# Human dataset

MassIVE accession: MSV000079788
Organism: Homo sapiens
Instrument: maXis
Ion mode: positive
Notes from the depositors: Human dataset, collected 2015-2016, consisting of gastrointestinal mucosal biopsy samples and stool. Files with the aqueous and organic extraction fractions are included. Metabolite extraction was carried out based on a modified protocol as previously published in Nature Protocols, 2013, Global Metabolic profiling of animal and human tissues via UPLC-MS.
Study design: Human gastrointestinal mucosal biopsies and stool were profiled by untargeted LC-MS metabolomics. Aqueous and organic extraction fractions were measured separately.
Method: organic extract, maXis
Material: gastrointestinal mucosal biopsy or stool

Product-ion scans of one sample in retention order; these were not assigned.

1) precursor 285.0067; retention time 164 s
+++ (>20%): 108.0385 / 156.0029. ++ (5-20%): 92.0442 / 109.0414 / 130.0091 / 157.0056. + (<5%): 132.0060 / 157.9982.

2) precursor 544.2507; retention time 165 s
+++ (>20%): 120.0726 / 129.0941 / 156.0034 / 158.0875 / 181.0865 / 203.1057 / 230.1369 / 267.1023 / 285.0048 / 295.0956 / 330.1611 / 349.1876 / 408.1761 / 446.2380.

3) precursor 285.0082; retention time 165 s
+++ (>20%): 108.0387 / 156.0031. ++ (5-20%): 92.0442 / 109.0413 / 130.0094 / 157.0049. + (<5%): 132.0060.

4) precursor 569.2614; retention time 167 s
+++ (>20%): 110.0684 / 136.0726 / 156.0079 / 207.0916 / 235.1155 / 237.1191 / 285.0161. ++ (5-20%): 108.0413 / 120.0770 / 174.0861 / 179.0914 / 189.0843 / 214.1102 / 228.1259.

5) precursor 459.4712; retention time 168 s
+++ (>20%): 110.0676 / 120.0771 / 130.0829 / 136.0727 / 147.1081 / 166.0591 / 192.0988 / 195.0829 / 207.1157 / 212.1083 / 235.1144 / 237.1186 / 257.1349 / 283.1383.

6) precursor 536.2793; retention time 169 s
+++ (>20%): 120.0799 / 206.0990 / 248.1592 / 251.1205 / 446.2597. ++ (5-20%): 104.0519 / 147.1118 / 181.0961 / 233.1635 / 252.1237 / 279.1149 / 282.1437 / 349.2072 / 447.2621.

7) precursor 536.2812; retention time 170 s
+++ (>20%): 104.0518 / 120.0799 / 206.0984 / 248.1593 / 251.1208 / 279.1153 / 446.2598. ++ (5-20%): 129.1005 / 147.1117 / 181.0967 / 233.1630 / 252.1232 / 282.1435 / 349.2064.

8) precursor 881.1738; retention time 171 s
+++ (>20%): 129.1005 / 141.1018 / 157.0951 / 169.0977 / 260.1936 / 270.1440 / 283.1390 / 425.2366 / 532.3223 / 608.8604 / 609.3631 / 625.3772 / 655.3725 / 658.3922.

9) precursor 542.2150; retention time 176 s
+++ (>20%): 145.0593 / 177.0302 / 249.0941 / 251.1086. ++ (5-20%): 129.1037 / 130.0508 / 175.0762 / 216.1131 / 217.1222 / 221.0567 / 233.1398 / 276.1431 / 292.1333 / 377.1518.

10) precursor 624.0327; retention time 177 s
+++ (>20%): 622.0286. ++ (5-20%): 540.0049. + (<5%): 455.9852 / 475.9917 / 477.9872 / 558.0147.

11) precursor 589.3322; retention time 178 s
+++ (>20%): 130.0636 / 159.0906 / 173.1280 / 199.1803 / 201.1227 / 203.1348 / 227.1737 / 228.1089 / 239.0782 / 256.1055 / 274.1166 / 275.1186 / 369.1892 / 370.1976.

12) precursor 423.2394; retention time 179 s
+++ (>20%): 130.0847 / 188.1405 / 189.1449 / 301.2267 / 329.2178 / 416.2522. ++ (5-20%): 120.0860 / 129.1045 / 147.1111 / 202.1571 / 302.2290 / 313.2033 / 365.1921 / 417.2544.

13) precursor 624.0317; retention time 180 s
+++ (>20%): 622.0287. ++ (5-20%): 540.0048. + (<5%): 393.9708 / 475.9923 / 477.9877.

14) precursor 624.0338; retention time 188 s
+++ (>20%): 622.0283. ++ (5-20%): 477.9874 / 540.0035. + (<5%): 455.9869 / 475.9920 / 558.0157 / 624.0322.

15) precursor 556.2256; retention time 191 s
+++ (>20%): 145.0583 / 177.0298 / 216.1111 / 249.0907 / 250.0938. ++ (5-20%): 130.0467 / 173.0891 / 217.1201 / 251.1028 / 274.0987 / 276.1349 / 292.1346 / 303.1155 / 377.1457.

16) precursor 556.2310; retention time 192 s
+++ (>20%): 145.0606 / 177.0294 / 217.1207 / 249.0927. ++ (5-20%): 123.0395 / 147.1106 / 211.1124 / 219.0534 / 292.1346 / 299.8084 / 303.1140 / 311.1415 / 377.1542 / 554.2393.

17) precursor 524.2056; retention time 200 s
+++ (>20%): 145.0602 / 175.0729 / 218.0625 / 231.0406 / 236.0721 / 238.0880 / 246.1456 / 249.0930 / 250.0950 / 274.1249 / 292.1357 / 377.1512 / 378.1534 / 449.1734.

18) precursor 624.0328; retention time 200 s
+++ (>20%): 622.0281. ++ (5-20%): 477.9875 / 540.0044. + (<5%): 393.9684 / 415.9693 / 455.9853 / 475.9925 / 558.0152.

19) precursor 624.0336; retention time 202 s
+++ (>20%): 622.0287. ++ (5-20%): 477.9885 / 540.0055. + (<5%): 475.9926 / 558.0162 / 624.0346.

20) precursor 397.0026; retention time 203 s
+++ (>20%): 168.0540 / 169.0624 / 204.0308 / 206.0272 / 220.0269 / 267.9927. ++ (5-20%): 115.9578 / 144.0567 / 193.0839 / 205.0390 / 207.0379 / 221.0295 / 222.0298 / 339.2168.

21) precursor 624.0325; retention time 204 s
+++ (>20%): 622.0292. ++ (5-20%): 477.9887 / 540.0047. + (<5%): 393.9700 / 475.9921 / 558.0178.

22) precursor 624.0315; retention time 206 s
+++ (>20%): 622.0289. ++ (5-20%): 477.9892 / 540.0046. + (<5%): 393.9693 / 475.9926 / 558.0142.

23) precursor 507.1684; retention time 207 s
+++ (>20%): 133.0638 / 134.0657 / 189.0208 / 207.0322 / 225.0426 / 243.0529 / 282.0668 / 339.0873 / 375.1103. ++ (5-20%): 210.1364 / 226.0479 / 283.0710 / 357.1012 / 376.1104.

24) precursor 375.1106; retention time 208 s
+++ (>20%): 133.0624 / 189.0211 / 207.0309 / 225.0423 / 243.0511. ++ (5-20%): 77.0752 / 134.0665 / 136.0936 / 142.9967 / 151.0720 / 169.0094 / 199.0578 / 201.0795 / 375.1125.

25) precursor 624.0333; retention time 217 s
+++ (>20%): 622.0291. ++ (5-20%): 477.9871 / 540.0056. + (<5%): 475.9925 / 558.0154 / 624.0294.

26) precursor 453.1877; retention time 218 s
+++ (>20%): 269.1354 / 453.1899. ++ (5-20%): 123.0793 / 171.0546 / 181.0821 / 209.1071 / 237.1032 / 254.0738 / 268.1352 / 277.1050 / 295.1883 / 326.8830 / 339.2122 / 364.6645.

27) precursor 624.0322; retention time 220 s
+++ (>20%): 622.0295. ++ (5-20%): 477.9883 / 540.0054. + (<5%): 393.9698 / 475.9913 / 558.0152.

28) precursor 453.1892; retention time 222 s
+++ (>20%): 453.1870. ++ (5-20%): 113.0584 / 118.0917 / 123.0815 / 128.0463 / 139.0453 / 155.1442 / 181.0927 / 199.0578 / 227.0243 / 240.8783 / 313.2105 / 349.2373 / 361.2447.

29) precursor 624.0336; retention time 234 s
+++ (>20%): 622.0281. ++ (5-20%): 477.9887 / 540.0052 / 558.0143. + (<5%): 393.9692 / 455.9848 / 475.9929 / 624.0310.

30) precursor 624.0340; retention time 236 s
+++ (>20%): 622.0287. ++ (5-20%): 477.9871 / 540.0046. + (<5%): 393.9706 / 455.9865 / 475.9932 / 558.0154 / 624.0311.

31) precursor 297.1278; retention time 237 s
+++ (>20%): 133.0612. ++ (5-20%): 95.0830 / 97.8907 / 105.0664 / 119.9551 / 132.9586 / 135.0641 / 154.9417 / 154.9763 / 175.1505 / 179.0683 / 191.1507 / 213.0551 / 252.1257.

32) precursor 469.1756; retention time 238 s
+++ (>20%): 133.0615 / 279.1534 / 319.1100 / 469.1740. ++ (5-20%): 112.0863 / 136.9256 / 151.0764 / 169.0434 / 173.0051 / 181.0220 / 237.1387 / 277.1321 / 279.0869 / 286.1009.

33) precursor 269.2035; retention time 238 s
+++ (>20%): 107.0846 / 109.0995 / 123.0799 / 139.0737 / 149.1294 / 177.1221 / 191.1369 / 195.1337. ++ (5-20%): 125.0914 / 135.0789 / 137.0942 / 151.1421 / 153.0899 / 259.0821.

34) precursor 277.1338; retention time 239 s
+++ (>20%): 149.0163 / 277.1319. ++ (5-20%): 75.0983 / 115.0519 / 133.0600 / 137.9681 / 152.0854 / 159.0770 / 173.1286 / 201.0398 / 225.0502 / 249.1080 / 271.0593 / 271.7601.

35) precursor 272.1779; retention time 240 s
+++ (>20%): 109.0967 / 139.0704 / 149.1272 / 151.1435 / 195.1313. ++ (5-20%): 107.0810 / 123.1118 / 125.0918 / 137.0915 / 167.1383 / 177.1241 / 191.1376 / 193.1518 / 196.1325.

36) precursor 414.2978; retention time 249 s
+++ (>20%): 259.1798 / 274.1189 / 300.0932 / 317.1211 / 318.1245 / 330.1783 / 373.1852. ++ (5-20%): 257.0909 / 275.1183 / 281.0476 / 299.0594 / 299.1095 / 331.1870 / 374.1890.

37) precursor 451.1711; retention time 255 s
+++ (>20%): 213.1608 / 215.1792 / 216.1847 / 229.1556 / 321.2587 / 339.2672 / 414.2985 / 451.1692. ++ (5-20%): 147.1178 / 199.1434 / 201.1619 / 211.1462 / 229.1973 / 340.2711.

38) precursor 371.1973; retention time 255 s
+++ (>20%): 215.0822 / 271.1454 / 371.1973. ++ (5-20%): 100.9923 / 111.1125 / 119.0809 / 136.0751 / 159.0191 / 161.1286 / 178.0615 / 207.9589 / 208.9117 / 272.1504 / 286.0409.

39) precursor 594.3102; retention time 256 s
+++ (>20%): 120.0791 / 129.1002 / 220.1125 / 221.1161 / 367.1774 / 395.1784 / 396.1799 / 446.2632 / 577.2866 / 594.3088. ++ (5-20%): 119.0853 / 130.0872 / 172.1109 / 508.2650.

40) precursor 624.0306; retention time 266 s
+++ (>20%): 622.0291. ++ (5-20%): 477.9883 / 540.0048. + (<5%): 393.9691 / 455.9865 / 475.9931 / 558.0170 / 624.0332.

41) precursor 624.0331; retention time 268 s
+++ (>20%): 622.0286. ++ (5-20%): 477.9892 / 540.0055 / 558.0172. + (<5%): 393.9697 / 475.9927.

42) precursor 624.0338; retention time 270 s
+++ (>20%): 622.0287. ++ (5-20%): 393.9694 / 477.9888 / 540.0051. + (<5%): 455.9857 / 475.9901 / 558.0149 / 624.0328.

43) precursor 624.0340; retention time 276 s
+++ (>20%): 622.0291. ++ (5-20%): 477.9895 / 540.0051. + (<5%): 393.9713 / 413.9768 / 455.9864 / 475.9924 / 558.0128.

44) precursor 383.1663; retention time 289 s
+++ (>20%): 121.0642 / 175.0136 / 207.0333 / 275.0643 / 331.1288. ++ (5-20%): 101.0585 / 123.0403 / 133.0818 / 137.0546 / 137.0973 / 197.1134 / 231.0749 / 234.1509 / 246.9851.

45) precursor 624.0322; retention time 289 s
+++ (>20%): 622.0283. ++ (5-20%): 477.9891 / 540.0054. + (<5%): 393.9696 / 455.9846 / 475.9910 / 558.0151 / 624.0333.

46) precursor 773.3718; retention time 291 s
+++ (>20%): 331.1275 / 387.1895. ++ (5-20%): 175.0129 / 275.0644 / 332.1298 / 388.1919. + (<5%): 231.0747.

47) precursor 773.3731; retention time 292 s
+++ (>20%): 331.1271 / 332.1289 / 387.1885. ++ (5-20%): 175.0153 / 275.0638 / 388.1921. + (<5%): 184.0729 / 231.0764 / 453.1760.

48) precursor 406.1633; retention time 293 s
+++ (>20%): 175.0127 / 275.0640 / 331.1268 / 332.1293 / 387.1937. ++ (5-20%): 162.9974 / 184.0783 / 186.8341 / 209.0510 / 231.0758 / 262.9150 / 272.1945 / 319.2045 / 333.1328.

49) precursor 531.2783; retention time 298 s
+++ (>20%): 119.0859. ++ (5-20%): 120.0891 / 133.0649 / 135.0800 / 263.1289. + (<5%): 107.0855 / 118.0866.

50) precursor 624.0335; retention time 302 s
+++ (>20%): 622.0285. ++ (5-20%): 477.9870 / 540.0039 / 558.0134. + (<5%): 393.9691 / 455.9847 / 475.9931 / 541.0068 / 624.0308.

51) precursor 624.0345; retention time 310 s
+++ (>20%): 622.0286. ++ (5-20%): 477.9878 / 540.0050. + (<5%): 393.9682 / 455.9865 / 475.9930 / 558.0148.

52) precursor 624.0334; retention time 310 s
+++ (>20%): 622.0287. ++ (5-20%): 477.9886 / 540.0052 / 558.0163. + (<5%): 393.9706 / 455.9867 / 475.9916.

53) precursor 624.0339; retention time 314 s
+++ (>20%): 622.0292. ++ (5-20%): 477.9893 / 540.0052. + (<5%): 393.9685 / 413.9737 / 455.9861 / 475.9922 / 558.0157.

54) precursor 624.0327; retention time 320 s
+++ (>20%): 622.0289. ++ (5-20%): 477.9871 / 540.0052. + (<5%): 393.9686 / 455.9847 / 475.9916 / 558.0157.

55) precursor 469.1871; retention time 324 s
+++ (>20%): 469.1860. ++ (5-20%): 110.0297 / 121.1035 / 135.0787 / 154.9388 / 169.0270 / 184.0770 / 201.0598 / 228.1729 / 239.1661 / 266.1273 / 293.0493 / 333.1447 / 353.2010.

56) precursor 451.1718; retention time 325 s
+++ (>20%): 311.2568 / 451.1690. ++ (5-20%): 98.9906 / 149.1313 / 167.1025 / 184.0678 / 280.2639 / 295.1926 / 297.7368 / 306.2031 / 311.6711 / 312.2539 / 323.1524 / 354.1879.

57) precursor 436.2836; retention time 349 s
+++ (>20%): 393.1819 / 394.1865. ++ (5-20%): 96.0797 / 161.0811 / 166.0616 / 179.0902 / 181.1204 / 195.0240 / 195.9773 / 219.9529 / 307.2211 / 316.0217 / 364.2664 / 396.2917.

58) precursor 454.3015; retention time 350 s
+++ (>20%): 282.2814 / 313.2780 / 314.2796. ++ (5-20%): 155.0110. + (<5%): 98.9839 / 239.2380 / 283.2836 / 315.2820.

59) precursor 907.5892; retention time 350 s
+++ (>20%): 313.2769 / 436.2863 / 454.2982 / 455.3004. ++ (5-20%): 282.2805 / 314.2793 / 393.2433 / 437.2894. + (<5%): 216.0642 / 456.3017.

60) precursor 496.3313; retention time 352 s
+++ (>20%): 184.0700. ++ (5-20%): 104.1044 / 124.9968 / 185.0721 / 496.3306. + (<5%): 313.2668 / 478.3192.

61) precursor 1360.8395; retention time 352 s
+++ (>20%): 313.2671 / 454.2838 / 455.2868. ++ (5-20%): 314.2699 / 436.2736 / 437.2778 / 456.2903. + (<5%): 393.2326.

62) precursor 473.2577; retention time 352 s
+++ (>20%): 313.2662 / 433.2233 / 449.1872. ++ (5-20%): 136.9270 / 192.9519 / 194.9968 / 210.9628 / 290.9282 / 308.9366 / 314.2695 / 353.2529 / 415.2140 / 434.2257 / 467.1975.

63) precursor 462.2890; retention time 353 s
+++ (>20%): 290.2767 / 308.2890. ++ (5-20%): 98.9843 / 133.1002 / 135.1116 / 155.0067 / 170.1921 / 289.1777 / 291.2801 / 292.2859 / 309.2863 / 388.2448 / 444.2765 / 462.2899.

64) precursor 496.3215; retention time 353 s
+++ (>20%): 104.1022 / 124.9935 / 184.0668 / 185.0669 / 496.3177. ++ (5-20%): 166.0539 / 258.0971 / 313.2581 / 478.3058. + (<5%): 105.1044 / 314.2605 / 479.3085.

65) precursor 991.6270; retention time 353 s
+++ (>20%): 104.1016 / 184.0647 / 496.3185 / 497.3198 / 991.6260. ++ (5-20%): 478.3059 / 498.3210.

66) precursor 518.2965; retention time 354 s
+++ (>20%): 104.1010 / 146.9736 / 313.2574 / 459.2255 / 460.2288. ++ (5-20%): 518.2952. + (<5%): 184.0632 / 314.2608 / 461.2318.

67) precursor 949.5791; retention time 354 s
+++ (>20%): 184.0637 / 496.3156 / 497.3181. ++ (5-20%): 104.1012 / 478.3040 / 498.3208.

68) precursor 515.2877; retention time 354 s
+++ (>20%): 104.1009 / 313.2575 / 459.2257. ++ (5-20%): 146.9735 / 460.2277 / 478.3040. + (<5%): 162.9379 / 180.9472 / 184.0633 / 240.0858 / 415.1992 / 515.2853.

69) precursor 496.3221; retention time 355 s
+++ (>20%): 104.1023 / 124.9936 / 184.0670 / 185.0674 / 496.3185. ++ (5-20%): 166.0542 / 258.0974 / 313.2585 / 478.3065. + (<5%): 105.1045 / 479.3095.

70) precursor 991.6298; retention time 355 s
+++ (>20%): 104.1017 / 184.0646 / 496.3192 / 497.3200. ++ (5-20%): 478.3059 / 498.3222 / 991.6254.

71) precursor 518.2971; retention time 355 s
+++ (>20%): 104.1012 / 146.9736 / 313.2578 / 459.2262. ++ (5-20%): 460.2295 / 461.2321 / 518.2968. + (<5%): 184.0629 / 314.2611 / 415.2004 / 478.3080.

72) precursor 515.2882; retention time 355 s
+++ (>20%): 104.1013 / 313.2579 / 459.2260. ++ (5-20%): 146.9733 / 162.9370 / 184.0642 / 460.2284 / 478.3064. + (<5%): 180.9472 / 415.2026 / 485.7520.

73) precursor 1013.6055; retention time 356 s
+++ (>20%): 104.1012 / 459.2264 / 518.2964 / 519.2993. ++ (5-20%): 460.2288 / 496.3167 / 1013.6035. + (<5%): 105.1040 / 184.0643 / 510.3318 / 520.3018.

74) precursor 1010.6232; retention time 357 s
+++ (>20%): 104.1053 / 184.0698 / 339.2808 / 459.2381 / 496.3302 / 497.3257 / 518.3094 / 519.3170. ++ (5-20%): 218.0350 / 450.0763 / 460.2374 / 478.3179 / 537.3522 / 628.4991.

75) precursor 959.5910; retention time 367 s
+++ (>20%): 339.2824 / 462.2879 / 480.2998 / 481.3017. ++ (5-20%): 216.0575 / 308.2870 / 340.2852 / 419.2460 / 463.2903. + (<5%): 482.3025.

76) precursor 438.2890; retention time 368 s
+++ (>20%): 266.2780 / 284.2879. ++ (5-20%): 155.0063 / 267.2816 / 364.2516 / 438.2870. + (<5%): 285.2913 / 420.2778.

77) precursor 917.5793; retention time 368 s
+++ (>20%): 339.2814 / 340.2841 / 438.2878 / 462.2865 / 480.2982 / 481.3006. ++ (5-20%): 216.0575 / 266.2776 / 284.2876 / 308.2876 / 419.2452 / 420.2766 / 439.2906 / 463.2920.

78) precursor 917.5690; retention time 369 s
+++ (>20%): 339.2775 / 340.2810 / 438.2829 / 462.2820 / 480.2917 / 481.2942. ++ (5-20%): 155.0041 / 266.2748 / 284.2834 / 308.2830 / 419.2422 / 420.2719 / 439.2860 / 463.2827.

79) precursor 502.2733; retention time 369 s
+++ (>20%): 339.2777 / 459.2326 / 460.2376 / 475.1967. ++ (5-20%): 120.9605 / 192.9485 / 194.9949 / 340.2811 / 379.2699 / 441.2231 / 457.1893 / 461.2378 / 476.2010 / 502.2726.

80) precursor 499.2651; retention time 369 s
+++ (>20%): 184.0661 / 339.2763 / 457.1872 / 459.2312 / 475.1967 / 476.1995. ++ (5-20%): 136.9252 / 192.9504 / 194.9936 / 210.9600 / 308.9353 / 361.2575 / 441.2217 / 460.2363.

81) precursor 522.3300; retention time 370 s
+++ (>20%): 104.1008 / 184.0640. ++ (5-20%): 124.9924 / 185.0654 / 522.3278. + (<5%): 339.2705 / 504.3179.

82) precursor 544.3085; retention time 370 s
+++ (>20%): 104.1007 / 339.2695 / 485.2370 / 486.2397. ++ (5-20%): 146.9728 / 544.3082. + (<5%): 340.2723 / 441.2109.

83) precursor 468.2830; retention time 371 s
+++ (>20%): 327.2709 / 328.2729. ++ (5-20%): 155.0015 / 296.2764. + (<5%): 98.9760 / 173.0119 / 198.0383 / 216.0498 / 297.2821.

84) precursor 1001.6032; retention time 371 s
+++ (>20%): 184.0628 / 522.3264 / 523.3298. ++ (5-20%): 104.1004. + (<5%): 504.3156 / 524.3318.

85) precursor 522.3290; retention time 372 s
+++ (>20%): 104.1004 / 184.0633. ++ (5-20%): 124.9920 / 185.0651 / 522.3261. + (<5%): 258.0940 / 339.2695 / 504.3141.

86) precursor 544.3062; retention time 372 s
+++ (>20%): 104.1000 / 146.9727 / 339.2674 / 485.2351 / 486.2363. ++ (5-20%): 184.0613 / 340.2702 / 544.3049. + (<5%): 487.2416.

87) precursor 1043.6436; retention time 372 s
+++ (>20%): 184.0620 / 522.3244 / 523.3272. ++ (5-20%): 104.1001 / 504.3141 / 1043.6439. + (<5%): 524.3286.

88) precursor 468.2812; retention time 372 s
+++ (>20%): 327.2697 / 328.2719. ++ (5-20%): 155.0011 / 296.2756 / 297.2818. + (<5%): 329.2747.

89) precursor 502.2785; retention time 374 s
+++ (>20%): 339.2797 / 459.2370 / 460.2383 / 475.2032. ++ (5-20%): 107.0823 / 120.9624 / 136.9259 / 194.9975 / 361.2625 / 379.2724 / 441.2296 / 442.2329 / 457.1891 / 502.2723.

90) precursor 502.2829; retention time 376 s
+++ (>20%): 339.2831 / 361.2666 / 441.2303 / 459.2389 / 460.2408. ++ (5-20%): 147.1127 / 184.0674 / 203.1771 / 269.2251 / 340.2847 / 362.2675 / 363.2863 / 379.2727 / 475.2115.

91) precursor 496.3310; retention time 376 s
+++ (>20%): 184.0688 / 292.2934. ++ (5-20%): 104.1039 / 124.9996 / 136.9268 / 185.0739 / 210.9604 / 310.3032 / 313.2652 / 327.2803 / 339.2805 / 419.1742 / 475.2101 / 496.3297.
